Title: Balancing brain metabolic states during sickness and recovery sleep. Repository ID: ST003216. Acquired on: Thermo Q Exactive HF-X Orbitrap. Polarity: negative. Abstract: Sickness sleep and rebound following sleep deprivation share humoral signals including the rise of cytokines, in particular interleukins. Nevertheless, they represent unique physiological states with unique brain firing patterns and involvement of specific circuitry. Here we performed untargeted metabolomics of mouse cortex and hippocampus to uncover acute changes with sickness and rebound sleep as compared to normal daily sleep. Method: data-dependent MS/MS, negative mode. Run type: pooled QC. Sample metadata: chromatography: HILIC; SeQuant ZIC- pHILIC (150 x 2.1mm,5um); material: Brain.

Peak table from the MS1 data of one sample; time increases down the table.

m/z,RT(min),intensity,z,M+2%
138.0196,3.03,3.6e6,-,-
129.0920,3.03,2.7e6,-,-
93.0345,3.05,4.3e6,-,-
109.0406,3.05,5.5e5,-,-
106.0410,3.06,4.1e6,-,-
115.0764,3.08,5.2e6,-,-
71.0138,3.08,1.9e6,-,-
194.9057,3.08,1.6e6,-,-
95.9801,3.08,7.4e5,-,-
157.1233,3.09,5.4e6,-,-
138.0195,3.09,3.8e6,-,-
143.1076,3.11,3.9e6,-,-
101.0607,3.12,5.4e6,-,-
129.0920,3.12,2.9e6,-,-
88.7805,3.12,6.9e5,-,-
115.0763,3.13,5.2e6,-,-
93.0012,3.13,1.1e6,-,-
73.0294,3.15,2.5e6,-,-
219.1066,3.15,1.4e6,-,-
157.1232,3.19,5.1e6,-,-
121.0294,3.19,4.7e6,-,-
143.1076,3.19,3.5e6,-,-
318.0284,3.19,1.2e6,-,-
87.0452,3.20,4.3e6,-,-
166.0178,3.20,3.9e6,1,6
84.0090,3.20,1.4e6,-,-
101.0607,3.22,5.2e6,-,-
138.0195,3.22,3.7e6,-,-
129.0920,3.22,2.9e6,-,-
106.0409,3.23,1.6e6,-,-
265.9431,3.23,6.4e5,-,-
187.0418,3.24,3.2e6,-,-
157.1232,3.27,4.9e6,-,-
115.0763,3.28,5.4e6,-,-
87.0452,3.28,4.1e6,-,-
138.0195,3.28,3.4e6,-,-
101.0606,3.30,5.1e6,-,-
353.1451,3.30,6.3e5,-,-
121.0293,3.31,4.7e6,-,-
214.8592,3.31,5.2e5,-,-
187.0417,3.33,3.3e6,-,-
106.0409,3.33,9.6e5,-,-
117.9285,3.34,4.6e6,-,-
143.1076,3.34,3.6e6,-,-
89.2693,3.34,2.5e6,-,-
88.7803,3.34,2.4e6,-,-
157.1232,3.39,4.9e6,-,-
106.0409,3.41,1.4e6,-,-
111.0198,3.42,4.8e6,-,-
236.0046,3.43,4.7e5,-,-
87.0452,3.45,4.1e6,1,33
161.9135,3.45,1.0e6,-,-
93.0344,3.49,4.7e6,-,-
157.1232,3.50,4.4e6,-,-
138.0195,3.50,3.5e6,-,-
186.0454,3.53,2.8e6,-,-
76.9700,3.53,6.8e5,-,-
88.7803,3.57,5.0e6,-,-
89.2692,3.57,4.9e6,-,-
71.0138,3.57,1.3e6,-,-
179.0559,3.61,7.0e5,-,-
160.0613,3.61,5.7e5,-,-
87.0088,3.62,4.2e6,-,-
117.9285,3.65,4.5e6,-,-
83.0250,3.65,8.5e5,-,-
317.7788,3.65,6.9e5,-,-
115.0763,3.66,4.8e6,-,-
223.1186,3.66,4.7e5,-,-
89.0395,3.67,1.9e6,-,-
92.0253,3.67,4.7e5,-,-
138.0195,3.70,3.6e6,-,-
135.0450,3.70,5.0e5,-,-
115.0763,3.72,5.5e6,-,-
91.0285,3.72,5.4e6,-,-
117.9285,3.72,4.8e6,-,-
216.8536,3.72,4.1e6,-,-
87.0452,3.72,4.0e6,-,-
129.0192,3.72,2.8e6,-,-
73.0294,3.72,2.6e6,-,-
316.7788,3.72,1.3e6,-,-
89.2692,3.73,2.1e6,-,-
103.0399,3.77,2.3e6,-,-
191.0196,3.80,1.9e6,-,-
121.0293,3.81,4.6e6,-,-
143.1076,3.81,3.9e6,-,-
73.0294,3.81,2.7e6,-,-
295.8309,3.81,5.9e5,-,-
101.0607,3.83,5.2e6,-,-
129.0192,3.83,3.0e6,-,-
129.0920,3.83,2.9e6,-,-
103.0399,3.83,2.9e6,1,-
129.0920,3.84,2.7e6,-,-
89.0311,3.84,1.1e6,-,-
84.0090,3.85,1.2e6,1,-
83.0251,3.85,7.2e5,-,-
138.0195,3.87,4.0e6,-,-
294.8309,3.88,2.1e6,-,-
239.0438,3.90,7.6e5,1,-
115.0764,3.92,6.0e6,-,-
101.0607,3.92,5.4e6,-,-
93.0345,3.92,4.3e6,-,-
96.9695,3.92,1.0e6,-,-
119.0348,3.92,6.2e5,-,-
117.9286,3.94,5.1e6,-,-
121.0294,3.94,4.8e6,-,-
191.0197,3.94,2.5e6,-,-
85.0295,3.94,1.3e6,-,-
118.9267,3.94,1.3e6,-,-
135.9449,3.95,1.2e6,-,-
93.0345,3.97,4.1e6,-,-
169.0175,3.97,1.0e6,-,-
129.0193,3.98,3.6e6,-,-
194.9057,3.98,2.4e6,-,-
106.0410,3.98,2.1e6,1,-
134.0352,3.98,5.2e5,-,-
255.2329,4.00,3.5e6,-,-
118.9267,4.00,1.4e6,-,-
84.0090,4.01,1.3e6,-,-
83.0250,4.01,6.0e5,-,-
157.1232,4.03,5.0e6,-,-
135.0440,4.03,1.6e6,1,-
101.0607,4.04,5.3e6,-,-
115.0763,4.05,5.8e6,-,-
117.9285,4.05,5.3e6,-,-
143.1076,4.05,4.1e6,-,-
366.0145,4.05,2.9e6,1,-
465.9398,4.05,1.3e6,1,-
107.0362,4.05,9.5e5,-,-
477.1772,4.05,5.9e5,1,-
392.0110,4.05,5.1e5,-,-
533.1863,4.07,1.6e6,1,-
135.0504,4.09,5.9e6,1,-
121.0294,4.09,5.2e6,-,-
255.2329,4.09,3.6e6,-,-
76.9700,4.09,6.1e5,-,-
101.0607,4.11,5.6e6,-,-
272.8831,4.11,4.6e5,-,-
157.1232,4.12,5.2e6,-,-
93.0345,4.12,4.3e6,-,-
138.0195,4.12,4.0e6,-,-
73.0294,4.12,2.5e6,1,-
328.0163,4.12,8.3e5,-,-
134.0501,4.12,7.6e5,-,-
134.0348,4.12,7.3e5,1,-
135.0504,4.14,5.0e6,1,-
129.0192,4.14,4.1e6,-,-
143.1076,4.14,3.8e6,-,-
194.9057,4.14,2.7e6,-,-
171.1389,4.14,1.9e6,-,-
83.0250,4.15,1.8e6,-,-
109.0406,4.15,1.7e6,-,-
107.0362,4.15,1.6e6,-,-
92.0253,4.15,9.6e5,-,-
123.0562,4.15,8.1e5,-,-
132.0566,4.15,7.0e5,-,-
110.0358,4.15,6.0e5,-,-
143.1076,4.19,3.6e6,-,-
129.0920,4.19,2.9e6,-,-
73.0294,4.19,2.6e6,-,-
112.9855,4.19,1.0e6,-,-
115.0764,4.21,5.6e6,-,-
121.0294,4.21,4.7e6,-,-
129.0193,4.21,3.9e6,-,-
85.0294,4.21,1.2e6,-,-
135.0661,4.21,8.9e5,-,-
166.9936,4.22,1.7e6,1,-
135.9449,4.22,1.2e6,-,-
115.0400,4.22,1.1e6,1,-
96.9695,4.24,9.4e5,-,-
121.0294,4.25,4.7e6,-,-
135.0661,4.27,1.9e6,-,-
116.0353,4.27,5.9e5,-,-
73.0294,4.29,2.5e6,-,-
128.0352,4.29,9.2e5,-,-
89.0244,4.31,5.4e6,-,-
138.0195,4.31,3.9e6,-,-
112.0516,4.32,2.4e6,1,-
85.0294,4.32,1.2e6,-,-
315.0850,4.34,8.7e5,-,-
117.9285,4.36,5.1e6,-,-
138.0195,4.36,4.0e6,-,-
285.0744,4.36,1.2e6,-,-
115.0400,4.36,1.1e6,-,-
91.0400,4.38,5.6e6,-,-
132.0566,4.38,9.5e5,-,-
91.0301,4.38,8.3e5,-,-
107.0362,4.38,8.0e5,-,-
145.0519,4.38,5.7e5,-,-
120.0566,4.38,5.6e5,-,-
143.1076,4.42,4.0e6,-,-
85.0294,4.42,1.6e6,-,-
118.9267,4.42,1.5e6,-,-
109.0406,4.44,1.4e6,-,-
107.0362,4.44,1.1e6,-,-
91.0301,4.44,9.7e5,-,-
83.0250,4.44,8.2e5,-,-
157.1233,4.45,5.2e6,-,-
121.0294,4.45,5.0e6,-,-
73.0294,4.45,2.5e6,-,-
124.9912,4.49,1.1e6,-,-
101.0607,4.51,5.5e6,-,-
115.0764,4.52,5.9e6,-,-
121.0294,4.52,5.0e6,-,-
138.0195,4.52,4.1e6,-,-
194.9057,4.52,2.6e6,-,-
85.0294,4.52,2.2e6,-,-
115.0400,4.52,1.1e6,-,-
109.0406,4.52,9.0e5,-,-
91.0301,4.52,7.5e5,-,-
107.0362,4.52,6.6e5,-,-
132.0566,4.52,6.5e5,-,-
239.0400,4.52,5.8e5,-,-
129.0193,4.54,5.4e6,-,-
124.9913,4.54,5.2e6,-,-
128.0352,4.54,5.1e6,-,-
171.1390,4.54,1.8e6,-,-
83.0250,4.54,4.8e5,-,-
69.0345,4.56,1.5e6,1,-
135.9449,4.56,1.2e6,-,-
135.0785,4.56,8.8e5,-,-
121.0294,4.58,4.7e6,-,-
129.0920,4.58,3.1e6,-,-
135.0630,4.58,1.1e6,-,-
71.0138,4.58,1.1e6,-,-
135.0531,4.58,9.7e5,-,-
260.9878,4.58,9.1e5,-,-
232.9970,4.58,7.6e5,-,-
255.2329,4.59,3.6e6,-,-
118.9268,4.59,1.8e6,-,-
135.0634,4.59,1.2e6,-,-
198.9703,4.59,8.7e5,-,-
96.9773,4.59,4.9e5,-,-
334.9168,4.61,4.3e6,1,7
143.1076,4.61,3.9e6,-,-
279.1256,4.61,2.5e6,1,-
235.9916,4.61,1.6e6,1,-
200.8588,4.61,1.4e6,-,-
115.9207,4.61,1.2e6,-,-
278.1292,4.61,7.3e5,-,-
379.0508,4.61,6.3e5,-,-
181.0717,4.61,5.7e5,-,-
129.0193,4.62,5.5e6,-,-
114.9340,4.62,3.2e6,-,-
85.0295,4.62,2.6e6,1,-
69.0346,4.62,1.8e6,-,-
103.0400,4.62,9.3e5,-,-
138.0195,4.63,4.0e6,-,-
111.0199,4.63,1.8e6,-,-
179.0560,4.63,8.5e5,-,-
106.0410,4.66,3.5e6,-,-
91.0401,4.66,2.7e6,-,-
76.9700,4.66,6.3e5,-,-
143.1076,4.68,3.8e6,-,-
126.9871,4.68,1.7e6,-,-
69.0345,4.69,1.5e6,-,-
84.0090,4.69,1.2e6,-,-
135.0694,4.69,8.7e5,-,-
83.0250,4.69,8.0e5,-,-
253.1292,4.69,7.3e5,1,-
101.0607,4.73,5.5e6,-,-
121.0294,4.73,5.2e6,-,-
129.0192,4.73,5.0e6,-,-
134.0491,4.73,1.0e6,-,-
336.0791,4.73,5.0e5,-,-
116.9384,4.73,4.9e5,1,-
135.0529,4.74,6.1e5,-,-
115.0764,4.76,5.8e6,-,-
224.9166,4.76,4.9e6,-,-
89.0244,4.76,3.9e6,-,-
136.0694,4.77,4.9e6,-,-
315.0028,4.77,4.9e5,-,-
138.0195,4.79,4.2e6,-,-
73.0294,4.79,2.5e6,-,-
93.0012,4.79,9.0e5,-,-
157.1233,4.80,4.9e6,-,-
143.1076,4.80,3.7e6,-,-
369.0607,4.80,1.3e6,1,-
225.9167,4.80,5.8e5,-,-
91.0220,4.82,5.9e6,-,-
101.0607,4.82,5.4e6,-,-
442.9127,4.82,7.3e5,-,-
129.0920,4.85,3.0e6,-,-
199.1703,4.85,1.2e6,1,-
101.0607,4.86,5.3e6,-,-
138.0195,4.86,3.9e6,-,-
219.1753,4.86,2.8e6,-,-
360.9980,4.86,1.0e6,1,-
110.0246,4.86,7.4e5,-,-
152.0352,4.86,6.7e5,-,-
106.0409,4.87,5.7e6,1,-
107.0362,4.87,6.9e5,-,-
91.0300,4.87,5.3e5,-,-
121.0293,4.89,5.0e6,-,-
135.0311,4.89,9.8e5,-,-
91.0220,4.90,5.8e6,-,-
119.0348,4.90,5.5e5,-,-
106.0409,4.97,5.3e6,1,-
224.9166,4.97,2.7e6,-,-
164.0716,4.97,1.7e6,-,-
118.9267,4.97,1.6e6,-,-
83.0250,4.97,6.3e5,-,-
328.0451,4.99,2.3e6,-,-
109.0406,4.99,1.3e6,-,-
107.0362,4.99,1.1e6,-,-
91.0301,4.99,1.1e6,-,-
134.8946,4.99,1.0e6,-,-
132.0565,4.99,8.4e5,-,-
92.0253,4.99,6.6e5,-,-
130.0408,4.99,5.7e5,-,-
145.0518,4.99,5.7e5,-,-
120.0566,4.99,5.6e5,-,-
129.0920,5.00,2.7e6,-,-
158.9502,5.00,5.4e5,-,-
138.0195,5.01,3.8e6,-,-
115.0764,5.03,5.8e6,-,-
143.1076,5.03,3.7e6,-,-
115.0400,5.03,1.1e6,-,-
106.0409,5.04,5.8e6,-,-
121.0293,5.04,5.2e6,-,-
109.0406,5.04,1.2e6,-,-
101.0607,5.07,5.2e6,-,-
93.0345,5.07,4.4e6,-,-
112.9855,5.07,1.0e6,-,-
121.0293,5.09,4.9e6,-,-
129.0192,5.09,4.5e6,-,-
143.1076,5.09,3.7e6,-,-
171.1390,5.09,1.8e6,-,-
146.0457,5.10,1.1e6,-,-
117.9285,5.11,5.7e6,-,-
106.0409,5.11,1.4e6,-,-
165.0749,5.11,8.4e5,-,-
95.9801,5.11,7.5e5,-,-
154.0872,5.11,5.8e5,1,-
138.0195,5.13,4.0e6,-,-
193.0716,5.16,1.2e6,-,-
129.0192,5.17,4.9e6,-,-
194.9057,5.17,3.0e6,-,-
146.0457,5.19,1.5e6,-,-
85.0294,5.19,1.3e6,-,-
173.0954,5.19,1.2e6,-,-
115.0400,5.19,1.1e6,-,-
75.0087,5.20,1.2e6,-,-
117.9285,5.23,5.8e6,-,-
115.0763,5.23,5.8e6,-,-
129.0920,5.23,3.0e6,-,-
106.0409,5.23,1.8e6,-,-
138.0195,5.24,3.9e6,-,-
93.0345,5.26,4.2e6,-,-
143.1076,5.26,3.8e6,-,-
217.0829,5.26,1.3e6,1,-
189.0404,5.27,5.8e5,1,-
115.0764,5.29,5.7e6,-,-
91.0220,5.29,5.4e6,-,-
121.0293,5.29,4.8e6,-,-
85.0294,5.29,1.4e6,-,-
84.0090,5.29,1.3e6,-,-
106.0409,5.30,1.7e6,-,-
76.9700,5.30,7.1e5,-,-
105.0556,5.30,6.5e5,-,-
135.0311,5.34,2.3e6,-,-
187.0723,5.34,8.8e5,-,-
129.0192,5.37,5.5e6,-,-
143.1076,5.37,3.8e6,-,-
85.0295,5.37,1.4e6,-,-
235.0823,5.37,1.2e6,-,-
84.0090,5.39,1.2e6,-,-
115.0400,5.39,1.1e6,-,-
156.8947,5.39,5.1e5,-,-
115.0764,5.41,5.7e6,-,-
99.0087,5.41,4.8e5,-,-
91.0220,5.43,5.8e6,-,-
84.0090,5.43,1.2e6,-,-
115.0400,5.43,1.0e6,-,-
199.1702,5.43,1.0e6,-,-
101.0607,5.44,5.4e6,-,-
121.0294,5.44,5.1e6,-,-
93.0345,5.44,4.3e6,-,-
138.0195,5.44,4.1e6,-,-
219.1754,5.44,2.9e6,-,-
73.0294,5.44,2.5e6,-,-
143.1076,5.46,3.8e6,-,-
187.0723,5.49,1.7e6,-,-
106.0410,5.52,8.3e5,-,-
118.9267,5.55,1.5e6,-,-
115.0400,5.56,1.1e6,-,-
76.9700,5.56,7.0e5,-,-
129.0193,5.59,5.4e6,-,-
216.8537,5.59,5.0e6,-,-
129.0921,5.59,2.9e6,-,-
159.8938,5.60,7.2e5,-,-
117.9286,5.63,6.0e6,-,-
91.0221,5.68,5.6e6,-,-
157.1233,5.68,4.7e6,-,-
171.1390,5.68,1.7e6,-,-
178.8441,5.68,1.2e6,-,-
111.0087,5.68,1.0e6,-,-
217.8538,5.69,1.1e6,-,-
187.0724,5.72,1.6e6,-,-
93.0345,5.73,4.3e6,-,-
160.8926,5.73,6.8e5,-,-
